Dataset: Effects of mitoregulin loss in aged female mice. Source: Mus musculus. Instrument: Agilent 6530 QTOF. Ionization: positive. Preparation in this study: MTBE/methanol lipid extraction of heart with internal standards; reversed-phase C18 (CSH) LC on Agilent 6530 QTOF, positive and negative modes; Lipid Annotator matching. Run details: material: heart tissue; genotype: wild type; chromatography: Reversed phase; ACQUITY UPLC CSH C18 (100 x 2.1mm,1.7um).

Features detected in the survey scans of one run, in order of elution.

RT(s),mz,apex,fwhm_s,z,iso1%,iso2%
116,939.080,2.6e3,30,-,-,-
116,342.557,2.5e3,9,3,64,-
117,540.031,2.0e4,53,-,-,-
117,419.184,1.9e3,10,-,-,-
117,544.340,1.3e4,16,1,39,-
117,516.984,3.9e3,11,-,-,-
118,555.376,2.2e3,33,-,-,-
118,263.132,1.7e3,7,-,-,-
119,1038.646,8.5e3,8,1,61,23
119,596.336,5.6e3,9,-,-,-
119,482.325,1.7e3,9,-,-,-
119,597.376,8.0e3,70,-,-,-
119,557.359,2.6e3,11,2,59,-
119,451.388,1.8e3,11,-,-,-
119,281.143,1.7e3,8,-,-,-
119,430.253,1.6e3,27,-,-,-
120,279.159,2.1e4,9,1,19,-
120,149.023,1.2e4,9,1,9,-
120,301.141,1.1e4,10,-,-,-
120,205.084,1.1e4,9,1,16,-
120,563.366,6.6e3,26,-,-,-
120,472.341,3.0e3,10,-,-,-
120,542.331,2.4e3,15,1,38,-
120,676.423,2.0e3,10,2,92,-
120,347.230,1.9e3,8,-,-,-
120,406.027,1.8e3,36,-,-,-
120,452.317,1.7e3,8,-,-,-
121,442.347,4.2e3,11,1,25,-
121,423.027,2.1e3,21,-,-,-
122,434.034,1.0e4,28,-,-,-
122,554.290,3.1e3,9,1,39,-
122,844.544,2.4e3,23,2,94,-
122,422.777,2.3e3,24,2,82,-
122,726.459,1.9e3,8,-,-,-
122,676.924,1.7e3,7,-,-,-
123,866.558,1.5e4,31,2,105,-
123,563.700,6.1e3,26,-,-,-
123,363.245,2.0e3,7,-,-,-
124,369.200,3.7e3,9,1,32,-
124,257.183,1.7e3,3,-,-,-
125,433.783,9.6e3,28,2,71,-
125,564.035,3.8e3,28,-,-,-
125,554.707,3.2e3,45,-,-,-
125,427.763,1.6e3,9,-,-,-
126,854.005,6.6e3,11,2,99,-
126,300.288,3.5e3,12,1,26,-
126,386.326,1.9e3,12,-,-,-
127,448.342,1.1e4,9,1,30,-
127,569.674,7.7e3,11,3,100,-
127,498.661,1.9e3,17,3,46,-
127,762.557,4.3e3,13,1,42,-
127,434.535,2.9e3,23,-,-,-
128,319.183,2.8e3,9,-,-,-
128,564.369,1.9e3,21,-,-,-
129,639.386,7.8e3,12,2,74,-
129,745.991,6.9e3,12,2,97,-
129,718.531,6.5e3,12,1,39,12
129,497.663,6.2e3,14,3,108,-
129,806.582,2.2e3,12,-,-,-
129,674.505,8.6e3,13,1,42,12
130,630.479,1.2e4,12,1,34,11
130,456.303,3.0e3,6,-,-,-
131,586.452,1.4e4,12,1,32,-
131,370.330,3.7e3,21,1,33,-
131,505.808,2.2e3,10,2,69,-
131,441.293,1.8e3,4,-,-,-
131,542.426,1.7e4,12,1,30,7
131,392.314,3.3e3,27,-,-,-
131,277.174,2.2e3,13,-,-,-
132,498.398,2.1e4,11,1,26,7
132,335.131,2.6e3,9,-,-,-
132,471.379,1.8e3,7,-,-,-
133,349.294,8.8e3,13,1,23,-
133,225.132,3.7e3,144,-,-,-
133,555.041,3.1e3,57,-,-,-
133,393.319,2.7e3,16,-,-,-
133,394.326,2.4e3,6,-,-,-
133,372.331,1.8e3,5,-,-,-
134,366.322,1.6e4,16,1,23,-
134,322.294,6.3e3,11,1,22,-
135,305.268,7.2e3,14,-,-,-
135,308.291,2.7e3,17,1,24,-
136,522.793,4.0e3,9,2,62,-
136,348.287,3.1e3,23,-,-,-
136,456.291,2.8e3,16,-,-,-
136,358.367,2.4e3,68,-,-,-
136,513.352,1.7e3,13,-,-,-
137,434.281,4.6e3,17,-,-,-
137,555.378,1.9e3,44,-,-,-
138,564.298,4.7e3,9,1,42,-
138,546.350,2.5e3,33,-,-,-
138,187.060,2.1e3,138,-,-,-
139,412.344,2.3e3,13,-,-,-
139,748.957,2.4e3,12,2,88,-
139,499.640,2.0e3,12,3,93,-
140,224.128,2.4e4,152,-,-,-
140,186.058,1.3e4,143,-,-,-
140,471.382,3.9e3,8,1,31,-
141,217.105,2.2e3,63,-,-,-
141,465.405,6.3e3,11,1,34,-
141,487.387,3.9e3,11,1,39,-
141,493.359,1.8e3,9,-,-,-
141,504.343,1.8e3,4,-,-,-
141,279.167,1.8e3,9,-,-,-
142,674.476,3.9e3,6,1,42,-
142,632.415,3.8e3,6,1,45,-
142,346.271,3.6e3,16,-,-,-
143,625.315,5.3e3,7,-,-,-
144,324.290,6.6e3,16,1,29,-
144,631.398,2.3e3,16,-,-,-
144,411.363,2.3e3,7,-,-,-
144,394.272,2.0e3,13,-,-,-
144,534.301,3.9e3,6,-,-,-
144,630.728,1.9e3,31,3,111,-
145,523.354,4.8e3,6,-,-,-
145,104.107,2.8e3,11,-,-,-
145,367.332,2.1e3,5,-,-,-
146,499.352,3.7e3,6,-,-,-
146,327.336,2.6e3,6,-,-,-
146,733.442,1.6e3,15,1,49,-
146,522.662,9.1e3,10,-,-,-
146,522.997,3.3e3,11,-,-,-
146,456.297,1.7e3,10,-,-,-
146,240.150,1.7e3,42,-,-,-
147,391.496,5.1e3,11,2,52,-
147,391.748,4.9e3,11,-,-,-
147,1562.955,4.0e3,10,1,89,47
147,602.371,2.4e3,9,1,47,-
148,485.361,1.7e3,38,-,-,-
149,454.294,2.4e3,9,-,-,-
149,776.572,2.5e3,16,1,44,-
151,732.546,4.1e3,13,1,47,-
151,645.497,2.4e3,17,-,-,-
151,228.232,2.1e4,7,1,15,-
151,688.518,5.0e3,16,1,44,-
151,435.277,3.2e3,9,1,35,67
151,334.310,2.8e3,10,1,37,-
151,374.303,2.6e3,11,1,38,-
152,1133.719,1.0e4,11,1,68,26
152,592.330,2.6e3,7,-,-,-
152,648.392,2.3e3,7,1,48,-
152,569.253,1.6e3,7,-,-,-
153,600.467,8.6e3,15,1,32,11
153,644.494,6.9e3,14,-,-,-
153,634.375,5.0e3,7,1,44,21
153,513.416,4.1e3,14,1,28,-
153,547.270,3.4e3,7,1,39,-
154,626.390,5.8e3,21,3,65,-
154,376.226,4.8e3,7,1,24,37
154,284.330,1.6e3,8,-,-,-
154,424.361,1.7e4,18,-,-,-
154,468.390,1.5e4,17,-,-,-
154,368.316,4.4e3,10,1,29,-
155,512.415,1.3e4,16,-,-,-
155,556.442,1.0e4,16,1,32,-
155,689.896,5.8e3,8,2,85,-
155,336.311,5.0e3,17,-,-,-
155,390.297,4.3e3,10,1,31,-
155,938.578,2.9e3,16,2,97,-
155,381.339,2.7e3,17,-,-,-
155,588.391,2.4e3,12,-,-,-
155,554.707,2.4e3,33,-,-,-
155,532.355,2.3e3,4,-,-,-
155,574.398,2.0e3,6,1,47,-
155,864.564,1.9e3,11,1,48,-
156,504.326,7.6e3,8,1,36,11
156,528.393,6.9e3,9,-,-,-
156,551.380,6.2e3,8,1,34,-
156,417.334,1.8e3,6,-,-,-
156,939.582,1.7e3,16,-,-,-
156,399.271,1.6e3,6,-,-,-
156,432.783,4.1e3,15,-,-,-
156,346.198,2.6e3,7,-,-,-
156,544.338,2.3e3,9,-,-,-
157,469.394,4.5e3,14,-,-,-
157,550.338,1.8e3,4,-,-,-
158,451.772,1.8e4,9,1,13,-
158,380.337,1.2e4,17,-,-,-
158,425.364,4.9e3,19,-,-,-
158,405.527,3.9e3,37,-,-,-
158,608.370,3.4e3,9,2,54,-
158,300.851,1.8e3,9,-,-,-
158,607.368,5.3e3,9,2,69,-
158,531.321,3.4e3,55,-,-,-
159,363.309,4.4e3,17,1,30,-
159,487.354,2.8e3,10,-,-,-
160,319.284,4.3e3,17,1,23,-
161,626.055,4.7e3,21,-,-,-
161,350.307,3.7e3,9,1,35,-
161,541.043,2.3e3,9,-,-,-
162,372.287,2.7e3,9,1,24,-
162,326.377,2.0e3,8,-,-,-
163,480.344,3.5e3,8,1,31,-
163,423.223,2.4e3,8,-,-,-
163,611.042,2.4e3,12,3,143,-
163,658.947,2.2e3,15,-,-,-
163,512.333,1.8e3,30,-,-,-
164,644.399,9.7e3,8,1,43,21
164,439.634,3.1e3,15,3,78,-
164,654.922,2.9e3,11,2,92,-
164,579.275,1.9e3,10,-,-,-
165,557.294,6.5e3,9,1,41,-
165,658.416,4.0e3,9,-,-,-
165,602.354,4.0e3,8,1,48,-
165,659.435,2.8e3,4,-,-,-
165,436.950,2.1e3,9,3,124,-
165,1352.860,2.0e3,11,1,85,71
165,338.972,2.0e3,11,2,69,-
165,630.385,1.7e3,8,-,-,-
166,451.627,1.4e4,12,3,91,-
166,656.407,2.6e3,8,1,43,-
166,442.290,2.2e3,9,-,-,-
167,412.379,1.6e4,9,1,31,-
167,550.319,7.5e3,7,-,-,-
167,588.380,2.0e3,38,-,-,-
167,533.315,1.8e3,23,1,50,-
167,550.031,1.7e3,90,-,-,-
168,661.419,1.9e4,9,2,71,-
168,620.400,2.9e3,11,1,38,-
168,555.041,2.0e3,30,-,-,-
168,1321.826,1.7e3,9,-,-,-
169,441.284,5.2e3,10,3,78,-
169,790.589,3.1e3,14,1,46,-
169,493.319,2.1e3,24,1,41,-
169,823.539,1.9e3,95,-,-,-
169,834.616,1.8e3,15,-,-,-
169,721.118,1.7e3,45,-,-,-
170,549.697,2.6e3,94,-,-,-
170,492.333,2.0e3,8,-,-,-
171,746.562,4.7e3,16,1,48,12
171,278.248,2.0e3,22,1,29,-
171,658.510,9.8e3,16,1,42,12
171,454.280,4.8e3,10,-,-,-
172,702.537,7.2e3,15,1,40,-
172,738.966,3.4e3,92,2,89,-
172,324.291,1.8e3,10,-,-,-
173,614.485,1.3e4,16,-,-,-
173,342.334,2.3e3,8,1,34,-
173,519.400,1.7e3,10,-,-,-
173,549.364,3.0e3,36,-,-,-
173,572.462,1.6e3,16,-,-,-
174,287.158,2.4e3,10,-,-,-
174,541.045,2.1e3,11,-,-,-
174,455.293,2.1e3,10,-,-,-
174,244.191,1.8e3,11,-,-,-
174,434.274,1.8e3,8,-,-,-
175,510.357,7.8e3,10,1,29,-
175,615.488,4.7e3,15,-,-,-
176,400.334,4.5e3,6,-,-,-
176,326.305,3.3e3,16,-,-,-
176,522.344,2.2e3,11,-,-,-
176,996.097,1.8e3,15,2,78,-
176,570.457,1.8e4,15,1,32,-
177,664.067,4.3e3,14,-,-,-
177,492.981,2.1e3,87,-,-,-
178,526.432,2.3e4,16,1,32,7
178,289.279,3.0e3,17,-,-,-
178,664.736,2.9e3,14,-,-,-
178,995.596,1.6e3,14,1,86,-
178,394.353,2.3e4,16,1,23,5
178,632.395,2.3e3,9,1,63,-
179,548.302,1.2e4,8,-,-,-
179,618.380,5.1e3,9,1,45,-
179,351.329,3.2e3,16,-,-,-
179,439.199,2.3e3,9,-,-,-
179,334.304,1.7e3,21,-,-,-
180,439.382,7.9e3,11,-,-,-
180,452.371,3.7e3,7,-,-,-
180,540.847,2.0e3,60,-,-,-
180,824.041,1.7e3,114,-,-,-
181,348.289,2.6e3,16,1,31,-
181,350.326,1.3e4,16,-,-,-
181,377.324,1.2e4,16,1,20,6
181,306.300,1.9e3,16,-,-,-
182,333.300,6.4e3,19,-,-,-
182,664.398,5.7e3,26,-,-,-
182,319.290,1.7e3,11,-,-,-
183,441.441,5.9e3,9,1,28,-
183,455.456,3.2e3,9,-,-,-
183,664.884,2.5e3,11,2,90,-
183,414.357,2.3e3,11,-,-,-
183,347.217,2.6e3,9,1,38,-
183,240.152,1.8e3,38,-,-,-
184,446.337,3.0e3,4,-,-,-
185,357.300,1.2e4,7,1,27,-
185,451.302,6.1e3,8,-,-,-
185,368.352,5.2e3,8,1,29,-
185,465.314,1.6e3,19,-,-,-
185,462.378,7.2e3,6,1,28,-
185,504.425,6.0e3,6,1,33,-
185,423.330,4.8e3,6,-,-,-
185,339.291,3.7e3,7,1,28,-
185,518.441,2.8e3,7,1,37,-
185,516.424,2.1e3,7,1,38,-
186,455.281,7.6e3,9,1,31,18
186,442.297,1.6e3,19,-,-,-
187,672.769,8.4e3,90,1,15,-
187,592.058,2.4e3,21,3,124,-
187,280.261,2.2e3,7,-,-,-
187,196.128,2.1e3,75,-,-,-
187,541.045,1.6e3,6,-,-,-
188,504.831,5.1e3,88,-,-,-
188,505.080,3.7e3,86,-,-,-
188,358.364,3.0e3,4,-,-,-
188,280.264,2.6e3,9,-,-,-
188,392.304,3.3e3,16,1,30,-
188,289.283,1.6e3,7,-,-,-
189,672.436,7.2e3,92,1,42,-
189,673.103,5.6e3,89,-,-,-
189,303.130,1.7e3,42,-,-,-
189,533.306,1.7e3,13,-,-,-
191,439.424,1.5e4,10,1,32,-
191,453.441,1.1e4,11,1,36,-
191,504.578,4.3e3,85,1,21,-
191,173.078,2.0e3,122,-,-,-
192,390.278,3.8e3,13,1,38,-
192,659.407,3.7e3,7,1,39,52
192,549.362,2.9e3,8,-,-,-
192,397.377,2.5e3,14,-,-,-
192,505.328,2.2e3,31,-,-,-
192,725.613,1.9e3,7,1,40,-
193,485.364,1.7e3,11,-,-,-
193,484.360,2.9e3,6,-,-,-
194,228.196,8.8e3,8,-,-,-
194,526.369,3.7e3,16,-,-,-
194,780.976,2.7e3,12,2,89,-
194,446.308,1.8e3,4,-,-,-
194,261.130,1.8e3,22,-,-,-
194,541.355,1.8e3,39,-,-,-
195,317.145,2.5e3,48,-,-,-
197,446.306,1.6e3,21,-,-,-
198,716.357,6.2e3,6,1,46,44
198,496.417,1.8e3,25,-,-,-
199,240.152,1.7e3,34,-,-,-
201,200.164,8.0e3,6,1,15,-
201,198.150,3.3e3,7,-,-,-
201,426.377,1.8e3,6,-,-,-
202,604.365,1.5e4,8,1,42,12
202,576.332,9.6e3,8,1,37,-
202,634.416,9.1e3,13,-,-,-
202,464.410,6.6e3,7,1,37,-
202,648.389,2.1e3,9,-,-,-
202,646.416,1.8e3,9,-,-,-
202,135.117,1.7e3,9,-,-,-
203,222.114,9.0e3,11,-,-,-
203,630.379,4.6e3,10,1,51,-
203,1078.567,4.1e3,6,1,81,30
203,397.204,2.6e3,9,-,-,-
203,452.394,2.0e3,28,-,-,-
203,300.289,4.9e3,7,1,23,-
205,462.794,3.4e3,15,-,-,-
205,223.120,2.0e3,7,-,-,-
205,831.487,2.8e3,6,2,95,-
205,554.678,2.0e3,6,3,104,-
205,555.020,1.8e3,8,-,-,-
206,923.573,1.5e4,12,2,107,-
206,228.195,1.0e4,7,1,15,-
206,250.177,3.7e3,6,1,29,-
207,462.291,6.0e3,14,-,-,-
207,462.542,5.5e3,14,2,30,-
207,244.190,4.8e3,7,1,13,-
207,226.180,4.0e3,7,-,-,-
207,221.173,2.4e3,6,-,-,-
209,598.378,1.8e3,10,-,-,-
209,433.781,1.7e3,9,-,-,-
210,562.328,6.9e3,6,-,-,-
210,530.380,5.2e3,6,-,-,-
210,390.281,3.0e3,11,-,-,-
210,563.342,2.2e3,5,1,37,-
210,104.107,4.2e3,9,-,-,-
210,614.343,2.8e3,7,1,42,-
210,454.439,1.7e3,6,-,-,-
210,1069.713,1.6e3,4,-,-,-
211,440.425,1.9e3,9,-,-,-
212,355.366,2.0e3,5,-,-,-
212,507.331,2.1e3,17,1,40,-
212,408.367,1.6e3,22,-,-,-
213,403.353,7.2e3,6,1,25,-
213,198.149,6.4e3,6,-,-,-
213,737.566,3.6e3,4,1,53,-
213,135.118,2.2e3,11,-,-,-
214,380.278,2.4e4,6,1,26,5
214,200.165,2.1e4,6,1,12,-
214,396.251,9.8e3,6,1,22,9
214,445.400,9.8e3,6,1,30,-
214,216.160,9.5e3,6,1,16,-
214,459.416,5.0e3,5,1,41,-
214,476.321,4.0e3,43,2,44,-
214,193.144,3.8e3,6,-,-,-
214,457.402,3.5e3,6,-,-,-
214,574.372,2.7e3,13,2,64,-
214,183.139,2.2e3,7,-,-,-
214,334.273,1.8e3,6,-,-,-
214,223.123,1.7e3,5,-,-,-
214,402.334,1.6e3,13,-,-,-
215,334.277,1.8e3,6,-,-,-
215,382.368,1.5e4,6,1,29,-
215,1183.712,9.2e3,8,1,67,54
215,476.572,2.8e3,43,-,-,-
215,540.588,1.7e3,38,-,-,-
